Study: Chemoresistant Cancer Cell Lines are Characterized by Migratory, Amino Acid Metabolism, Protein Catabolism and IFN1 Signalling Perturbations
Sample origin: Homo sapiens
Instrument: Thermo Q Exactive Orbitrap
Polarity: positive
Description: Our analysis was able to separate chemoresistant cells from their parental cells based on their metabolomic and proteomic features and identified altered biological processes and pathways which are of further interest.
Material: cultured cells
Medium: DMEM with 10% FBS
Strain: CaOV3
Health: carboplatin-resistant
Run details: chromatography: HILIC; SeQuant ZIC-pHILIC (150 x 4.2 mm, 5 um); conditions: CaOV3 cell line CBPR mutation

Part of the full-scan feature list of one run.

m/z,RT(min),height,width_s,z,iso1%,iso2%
352.1244,15.00,1.7e6,11,-,-,-
224.9693,15.00,1.6e6,19,-,-,-
492.8453,15.00,1.5e6,15,-,-,-
662.8082,15.00,1.5e6,11,-,-,-
703.4990,15.00,1.4e6,31,-,-,-
628.8753,15.00,1.3e6,15,-,-,-
381.1032,15.00,1.3e6,9,-,-,-
344.9937,15.00,1.2e6,15,-,-,-
194.1027,15.00,1.1e6,19,-,-,-
404.7749,15.00,1.1e6,34,-,-,-
602.8528,15.00,1.1e6,23,-,-,-
804.7485,15.00,9.9e5,18,-,-,-
366.9757,15.00,9.8e5,23,-,-,-
510.9144,15.00,9.5e5,16,-,-,-
458.8664,15.00,9.0e5,13,-,-,-
162.9511,15.01,4.4e6,25,-,-,-
520.8667,15.01,1.9e6,16,-,-,-
496.8432,15.01,1.6e6,10,-,-,-
404.9494,15.01,1.6e6,17,-,-,-
342.9490,15.01,1.4e6,11,-,-,-
346.8163,15.01,1.4e6,38,-,-,-
772.8131,15.01,9.9e5,24,-,-,-
578.8267,15.01,9.7e5,17,-,-,-
220.9096,15.01,9.1e5,16,-,-,-
456.8695,15.01,9.0e5,7,-,-,-
720.7659,15.01,8.6e5,13,-,-,-
616.9484,15.01,8.6e5,11,-,-,-
222.9722,15.03,4.0e6,19,-,-,-
494.8426,15.03,3.1e6,15,-,-,-
146.1654,15.03,3.0e6,35,-,-,-
261.0113,15.03,2.6e6,17,-,-,-
220.0194,15.03,2.5e6,12,-,-,-
604.8494,15.03,1.6e6,14,-,-,-
972.7120,15.03,1.2e6,18,-,-,-
203.9390,15.03,1.1e6,31,-,-,-
434.8863,15.03,9.9e5,14,-,-,-
888.7297,15.03,9.9e5,16,-,-,-
499.0339,15.03,8.8e5,11,-,-,-
376.9276,15.04,5.4e6,13,-,-,-
176.0555,15.04,1.9e6,10,-,-,-
380.9233,15.04,1.7e6,15,-,-,-
231.0330,15.04,1.7e6,13,-,-,-
104.9925,15.04,1.6e6,20,-,-,-
242.0012,15.04,1.4e6,12,-,-,-
371.1036,15.04,1.4e6,10,-,-,-
532.8801,15.04,1.4e6,12,-,-,-
484.8903,15.04,1.3e6,16,-,-,-
552.8026,15.04,1.0e6,14,-,-,-
546.9776,15.04,9.0e5,8,-,-,-
402.9519,15.06,2.4e6,17,-,-,-
429.0624,15.06,2.3e6,10,-,-,-
450.8953,15.06,1.6e6,14,-,-,-
147.0861,15.06,1.6e6,12,-,-,-
322.9643,15.06,1.1e6,14,-,-,-
686.8337,15.06,1.0e6,19,-,-,-
416.9639,15.06,1.0e6,15,-,-,-
101.0712,15.07,3.5e6,16,-,-,-
253.0147,15.07,2.9e6,13,-,-,-
332.9812,15.07,1.5e6,12,-,-,-
534.8789,15.07,1.4e6,13,-,-,-
508.8546,15.07,1.4e6,14,-,-,-
544.9806,15.07,1.1e6,7,-,-,-
487.0215,15.07,1.1e6,10,-,-,-
392.9373,15.07,1.0e6,14,-,-,-
359.0050,15.07,1.0e6,14,-,-,-
431.0600,15.07,8.7e5,9,-,-,-
118.0865,15.09,3.8e6,19,-,-,-
328.9394,15.09,3.1e6,13,-,-,-
359.0914,15.09,2.1e6,10,-,-,-
422.8742,15.09,2.0e6,16,-,-,-
297.0047,15.09,1.5e6,14,-,-,-
337.1095,15.09,1.5e6,8,-,-,-
448.8985,15.09,1.5e6,14,-,-,-
480.8338,15.09,1.5e6,12,-,-,-
558.9041,15.09,1.4e6,14,-,-,-
414.9188,15.09,1.4e6,11,-,-,-
474.9226,15.09,1.4e6,12,-,-,-
484.8279,15.09,1.3e6,16,-,-,-
475.0090,15.09,1.3e6,9,-,-,-
170.0555,15.09,1.2e6,12,-,-,-
426.8690,15.09,1.1e6,13,-,-,-
472.8775,15.09,1.1e6,13,-,-,-
356.9608,15.09,1.1e6,13,-,-,-
470.8808,15.09,1.1e6,13,-,-,-
506.8573,15.09,1.0e6,13,-,-,-
618.8592,15.09,9.0e5,10,-,-,-
315.1280,15.09,9.0e5,5,-,-,-
444.8571,15.09,8.7e5,8,-,-,-
308.9546,15.11,4.5e6,14,-,-,-
364.9159,15.11,4.0e6,14,-,-,-
213.0484,15.11,3.3e6,13,-,-,-
482.8305,15.11,2.4e6,14,-,-,-
272.9787,15.11,2.2e6,14,-,-,-
330.9368,15.11,1.9e6,13,-,-,-
148.0736,15.11,1.9e6,14,-,-,-
390.9396,15.11,1.6e6,13,-,-,-
368.9101,15.11,1.4e6,12,-,-,-
171.0766,15.11,1.3e6,16,-,-,-
679.5108,15.11,1.1e6,41,-,-,-
438.9458,15.11,1.0e6,14,-,-,-
446.8529,15.11,9.5e5,13,-,-,-
366.9132,15.12,4.1e6,13,-,-,-
354.9631,15.12,3.5e6,14,-,-,-
424.8713,15.12,2.5e6,14,-,-,-
412.9219,15.12,2.3e6,12,-,-,-
147.0888,15.12,1.9e6,15,-,-,-
417.0502,15.12,1.5e6,9,-,-,-
540.7891,15.12,1.1e6,17,-,-,-
388.8951,15.12,1.1e6,16,-,-,-
500.9467,15.12,9.3e5,8,-,-,-
227.1756,15.14,5.3e6,47,-,-,-
386.8980,15.14,1.2e6,16,-,-,-
476.9200,15.14,1.2e6,8,-,-,-
192.1384,15.15,3.2e6,11,-,-,-
382.0572,15.15,1.8e6,11,-,-,-
147.0538,15.15,9.5e5,9,-,-,-
244.2021,15.15,9.3e5,11,-,-,-
560.9013,15.15,8.9e5,11,-,-,-
398.3253,15.17,2.8e6,10,2,44,-
360.0754,15.17,1.8e6,8,-,-,-
440.0160,15.18,1.6e6,11,-,-,-
497.9752,15.18,8.8e5,8,-,-,-
427.8749,15.18,8.8e5,8,-,-,-
253.9988,15.20,4.7e6,12,-,-,-
387.8822,15.20,3.1e6,11,-,-,-
102.0552,15.20,2.8e6,16,-,-,-
369.9159,15.20,1.3e6,12,-,-,-
313.9538,15.20,1.2e6,8,-,-,-
493.8472,15.20,1.1e6,10,-,-,-
273.9619,15.21,4.4e6,12,-,-,-
311.9574,15.21,4.0e6,11,-,-,-
331.9207,15.21,3.2e6,12,-,-,-
104.0709,15.21,2.3e6,12,-,-,-
319.9707,15.21,2.2e6,12,-,-,-
445.8409,15.21,2.1e6,13,-,-,-
251.9799,15.21,2.1e6,11,-,-,-
128.9458,15.21,1.6e6,5,-,-,-
413.9056,15.21,1.5e6,11,-,-,-
128.9360,15.21,1.4e6,16,-,-,-
170.0426,15.21,1.0e6,8,-,-,-
495.8443,15.21,9.9e5,9,-,-,-
784.7422,15.21,9.1e5,10,-,-,-
507.7941,15.21,8.8e5,11,-,-,-
389.8793,15.23,3.1e6,12,-,-,-
447.8379,15.23,2.7e6,12,-,-,-
377.9290,15.23,1.5e6,12,-,-,-
503.7997,15.23,1.3e6,11,-,-,-
471.8652,15.23,1.2e6,11,-,-,-
497.8884,15.23,1.2e6,9,-,-,-
391.8771,15.23,1.2e6,12,-,-,-
435.8879,15.23,1.1e6,11,-,-,-
371.9131,15.23,1.1e6,10,-,-,-
439.9298,15.23,1.1e6,10,-,-,-
473.8614,15.23,1.1e6,10,-,-,-
340.2596,15.23,1.1e6,32,-,-,-
415.9033,15.23,9.4e5,9,-,-,-
523.9123,15.23,8.9e5,6,-,-,-
306.8234,15.24,4.1e6,34,-,-,-
592.7500,15.24,2.6e6,34,-,-,-
506.7726,15.24,2.2e6,35,-,-,-
449.8355,15.24,1.4e6,14,-,-,-
588.7088,15.24,9.9e5,19,-,-,-
698.7150,15.24,9.8e5,16,-,-,-
589.7784,15.24,9.8e5,8,-,-,-
368.8241,15.24,9.1e5,36,-,-,-
531.8207,15.24,9.0e5,7,-,-,-
820.6703,15.24,8.9e5,6,-,-,-
758.7171,15.24,8.7e5,12,-,-,-
342.8218,15.26,3.6e6,37,-,-,-
508.7704,15.26,2.8e6,35,-,-,-
530.7504,15.26,1.8e6,36,-,-,-
400.7812,15.26,1.7e6,35,-,-,-
505.7970,15.26,1.5e6,12,-,-,-
850.6078,15.26,1.3e6,15,-,-,-
212.0433,15.26,1.1e6,7,-,-,-
522.8416,15.26,1.1e6,5,-,-,-
227.1139,15.26,9.0e5,5,-,-,-
162.0763,15.27,3.7e6,7,-,-,-
470.7945,15.27,2.7e6,37,-,-,-
446.7676,15.27,2.7e6,34,-,-,-
594.7481,15.27,1.5e6,33,-,-,-
652.7059,15.27,1.4e6,16,-,-,-
852.6043,15.27,1.4e6,30,-,-,-
614.7326,15.27,1.3e6,16,-,-,-
826.5812,15.27,1.3e6,9,-,-,-
528.7531,15.27,1.3e6,35,-,-,-
818.6733,15.27,1.2e6,8,-,-,-
228.0221,15.27,1.2e6,9,-,-,-
792.6490,15.27,1.1e6,12,-,-,-
502.7291,15.27,1.1e6,12,-,-,-
102.1279,15.27,9.4e5,4,-,-,-
563.7550,15.27,9.3e5,11,-,-,-
590.7067,15.27,9.3e5,33,-,-,-
285.9808,15.27,9.3e5,6,-,-,-
424.7383,15.27,8.8e5,15,-,-,-
118.1228,15.29,3.8e6,5,-,-,-
450.8099,15.29,3.7e6,37,-,-,-
386.8117,15.29,3.6e6,34,-,-,-
364.8297,15.29,3.2e6,34,-,-,-
182.8933,15.29,2.5e6,37,-,-,-
90.0915,15.29,2.5e6,4,-,-,-
650.7087,15.29,2.2e6,16,-,-,-
540.7029,15.29,2.2e6,11,-,-,-
338.8061,15.29,2.1e6,16,-,-,-
624.6846,15.29,2.1e6,11,-,-,-
392.8508,15.29,1.9e6,44,-,-,-
106.0865,15.29,1.9e6,5,-,-,-
510.7671,15.29,1.9e6,9,-,-,-
568.7245,15.29,1.7e6,23,-,-,-
206.0406,15.29,1.7e6,8,-,-,-
734.6919,15.29,1.7e6,12,-,-,-
319.2723,15.29,1.6e6,5,-,-,-
290.2079,15.29,1.6e6,5,-,-,-
466.7525,15.29,1.5e6,15,-,-,-
674.7349,15.29,1.4e6,13,-,-,-
170.1542,15.29,1.3e6,4,-,-,-
648.7115,15.29,1.2e6,33,-,-,-
658.6174,15.29,1.1e6,9,-,-,-
234.0252,15.29,1.1e6,6,-,-,-
538.6591,15.29,1.1e6,19,-,-,-
646.6666,15.29,1.1e6,22,-,-,-
884.5393,15.29,9.9e5,26,-,-,-
798.5584,15.29,9.1e5,9,-,-,-
470.7467,15.29,8.7e5,17,-,-,-
122.9376,15.30,5.4e6,40,-,-,-
360.7879,15.30,5.2e6,31,-,-,-
240.8518,15.30,4.9e6,34,-,-,-
424.7856,15.30,3.5e6,33,-,-,-
422.7880,15.30,3.0e6,32,-,-,-
366.8267,15.30,3.0e6,34,-,-,-
364.7820,15.30,2.8e6,29,-,-,-
478.7026,15.30,2.8e6,10,-,-,-
418.7466,15.30,2.6e6,29,-,-,-
482.7447,15.30,2.4e6,31,-,-,-
396.7646,15.30,2.3e6,8,-,-,-
222.8890,15.30,2.2e6,38,-,-,-
566.7275,15.30,2.2e6,16,-,-,-
426.7828,15.30,2.1e6,31,-,-,-
600.6584,15.30,1.8e6,9,-,-,-
504.7262,15.30,1.7e6,15,-,-,-
626.6832,15.30,1.6e6,10,-,-,-
564.7289,15.30,1.6e6,12,-,-,-
476.7062,15.30,1.4e6,14,-,-,-
448.7621,15.30,1.4e6,9,-,-,-
708.6676,15.30,1.4e6,11,-,-,-
684.6395,15.30,1.4e6,10,-,-,-
390.8057,15.30,1.3e6,14,-,-,-
538.7058,15.30,1.3e6,15,-,-,-
824.5840,15.30,1.3e6,8,-,-,-
460.7388,15.30,1.3e6,10,-,-,-
452.8072,15.30,1.2e6,34,-,-,-
682.6432,15.30,1.2e6,10,-,-,-
828.5761,15.30,1.2e6,10,-,-,-
740.6027,15.30,1.2e6,7,-,-,-
794.6455,15.30,1.1e6,12,-,-,-
300.8077,15.30,1.0e6,15,-,-,-
532.7487,15.30,1.0e6,35,-,-,-
564.6823,15.30,9.8e5,14,-,-,-
620.6424,15.30,9.3e5,11,-,-,-
736.6879,15.30,9.2e5,36,-,-,-
732.6938,15.30,9.1e5,15,-,-,-
298.8104,15.32,4.8e6,13,-,-,-
420.7437,15.32,4.3e6,28,-,-,-
352.7749,15.32,3.4e6,12,-,-,-
340.8031,15.32,3.4e6,14,-,-,-
414.7276,15.32,3.3e6,8,-,-,-
422.7414,15.32,3.0e6,15,-,-,-
356.7689,15.32,2.9e6,15,-,-,-
280.8476,15.32,2.7e6,35,-,-,-
282.8445,15.32,2.5e6,33,-,-,-
454.7236,15.32,2.0e6,7,-,-,-
598.6608,15.32,1.9e6,11,-,-,-
480.7475,15.32,1.8e6,15,-,-,-
484.7416,15.32,1.7e6,18,-,-,-
470.6895,15.32,1.4e6,9,-,-,-
802.5522,15.32,1.3e6,9,-,-,-
742.5979,15.32,1.3e6,7,-,-,-
656.6184,15.32,1.2e6,8,-,-,-
744.5951,15.32,1.2e6,7,-,-,-
800.5553,15.32,1.2e6,11,-,-,-
602.6553,15.32,1.1e6,9,-,-,-
660.6134,15.32,1.1e6,5,-,-,-
536.6620,15.32,1.1e6,15,-,-,-
544.6977,15.32,1.0e6,12,-,-,-
468.6923,15.32,1.0e6,6,-,-,-
506.7240,15.32,1.0e6,21,-,-,-
768.6210,15.32,1.0e6,12,-,-,-
562.6847,15.32,9.8e5,23,-,-,-
594.6195,15.32,8.8e5,8,-,-,-
482.6962,15.32,8.6e5,9,-,-,-
354.7719,15.33,5.4e6,11,-,-,-
398.7616,15.33,4.0e6,11,-,-,-
412.7304,15.33,3.4e6,10,-,-,-
514.6792,15.33,2.7e6,7,-,-,-
456.7207,15.33,2.7e6,9,-,-,-
105.1043,15.33,2.6e6,4,-,-,-
400.7583,15.33,2.2e6,12,-,-,-
120.1019,15.33,2.1e6,4,-,-,-
472.6865,15.33,2.1e6,5,-,-,-
542.7002,15.33,2.0e6,13,-,-,-
572.6365,15.33,2.0e6,5,-,-,-
410.7331,15.33,2.0e6,9,-,-,-
516.6754,15.33,2.0e6,8,-,-,-
480.6998,15.33,1.9e6,11,-,-,-
458.7150,15.33,1.9e6,10,-,-,-
224.8860,15.33,1.7e6,36,-,-,-
342.8003,15.33,1.7e6,13,-,-,-
574.6341,15.33,1.6e6,5,-,-,-
632.5931,15.33,1.6e6,6,-,-,-
630.5958,15.33,1.4e6,5,-,-,-
664.5279,15.33,1.4e6,15,-,-,-
716.5744,15.33,1.3e6,8,-,-,-
634.5895,15.33,1.3e6,3,-,-,-
512.6825,15.33,1.2e6,5,-,-,-
518.6722,15.33,1.2e6,6,-,-,-
596.6629,15.33,1.1e6,12,-,-,-
416.7247,15.33,1.1e6,15,-,-,-
718.5711,15.33,1.1e6,5,-,-,-
358.7662,15.33,1.1e6,13,-,-,-
690.5496,15.33,1.1e6,5,-,-,-
528.6480,15.33,1.1e6,8,-,-,-
662.5305,15.33,1.1e6,5,-,-,-
668.5211,15.33,9.8e5,8,-,-,-
530.6453,15.33,9.6e5,7,-,-,-
714.5771,15.33,9.5e5,12,-,-,-
602.5752,15.33,9.3e5,10,-,-,-
692.5474,15.33,9.3e5,8,-,-,-
548.6115,15.35,5.1e6,23,-,-,-
546.6146,15.35,4.4e6,22,-,-,-
550.6086,15.35,4.1e6,23,-,-,-
782.4415,15.35,3.8e6,22,-,-,-
606.5696,15.35,3.4e6,23,-,-,-
784.4379,15.35,3.0e6,22,-,-,-
436.6879,15.35,3.0e6,23,-,-,-
780.4450,15.35,2.9e6,22,-,-,-
608.5669,15.35,2.5e6,24,-,-,-
604.5730,15.35,2.4e6,23,-,-,-
786.4359,15.35,2.0e6,22,-,-,-
552.6056,15.35,1.9e6,23,-,-,-
610.5637,15.35,1.7e6,11,-,-,-
778.4463,15.35,1.6e6,22,-,-,-
840.3995,15.35,1.4e6,20,-,-,-
544.6173,15.35,1.3e6,23,-,-,-
666.5245,15.35,1.2e6,22,-,-,-
960.3099,15.35,1.2e6,5,-,-,-
956.3139,15.35,1.1e6,7,-,-,-
460.7128,15.35,9.9e5,10,-,-,-
842.3968,15.35,8.6e5,21,-,-,-
94.0653,15.36,5.6e6,5,-,-,-
486.6587,15.36,4.0e6,22,-,-,-
777.4862,15.36,3.9e6,21,-,-,-
779.4834,15.36,3.3e6,21,-,-,-
260.8148,15.36,3.1e6,22,-,-,-
494.6468,15.36,2.9e6,23,-,-,-
776.5251,15.36,2.5e6,22,-,-,-
768.5357,15.36,2.3e6,20,-,-,-
93.0572,15.36,2.3e6,5,-,-,-
781.4804,15.36,1.9e6,21,-,-,-
119.0604,15.36,1.7e6,5,-,-,-
378.7290,15.36,1.6e6,22,-,-,-
775.4894,15.38,3.2e6,21,-,-,-
151.0867,15.38,2.3e6,4,-,-,-
125.0472,15.38,1.9e6,5,-,-,-
133.0762,15.38,1.7e6,5,-,-,-
110.0603,15.38,9.9e5,4,-,-,-
772.5315,15.39,5.0e6,21,-,-,-
142.9007,15.39,4.3e6,23,-,-,-
769.5729,15.39,4.3e6,18,-,-,-
137.0925,15.39,1.2e6,5,-,-,-
773.5650,15.39,1.0e6,18,-,-,-
124.0393,15.39,8.7e5,4,-,-,-
770.5343,15.41,4.0e6,21,-,-,-
774.5287,15.41,3.9e6,21,-,-,-
766.6147,15.41,2.4e6,19,-,-,-
773.4908,15.41,2.0e6,21,-,-,-
123.9716,15.41,1.8e6,22,-,-,-
762.6199,15.42,5.6e6,18,-,-,-
760.6229,15.42,4.5e6,19,-,-,-
121.9746,15.42,4.3e6,23,-,-,-
763.5799,15.42,2.4e6,18,-,-,-
771.5688,15.42,2.3e6,19,-,-,-
202.8564,15.42,1.4e6,23,-,-,-
765.5784,15.44,4.4e6,19,-,-,-
178.0087,15.44,1.5e6,10,-,-,-
199.9907,15.44,1.4e6,8,-,-,-
763.6539,15.45,1.1e6,16,-,-,-
235.9675,15.45,9.7e5,10,-,-,-
764.6175,15.47,4.4e6,18,-,-,-
755.6676,15.47,4.4e6,17,-,-,-
748.7148,15.47,1.9e6,16,-,-,-
257.9492,15.47,1.6e6,9,-,-,-
751.7467,15.47,1.5e6,17,-,-,-
181.9302,15.49,1.6e6,20,-,-,-
133.0609,15.49,1.5e6,14,-,-,-
768.6114,15.49,1.2e6,22,-,-,-
767.5753,15.50,5.3e6,19,-,-,-
750.7121,15.50,3.7e6,17,-,-,-
177.0248,15.50,1.9e6,11,-,-,-
738.8045,15.50,9.2e5,16,-,-,-
757.6646,15.52,5.0e6,17,-,-,-
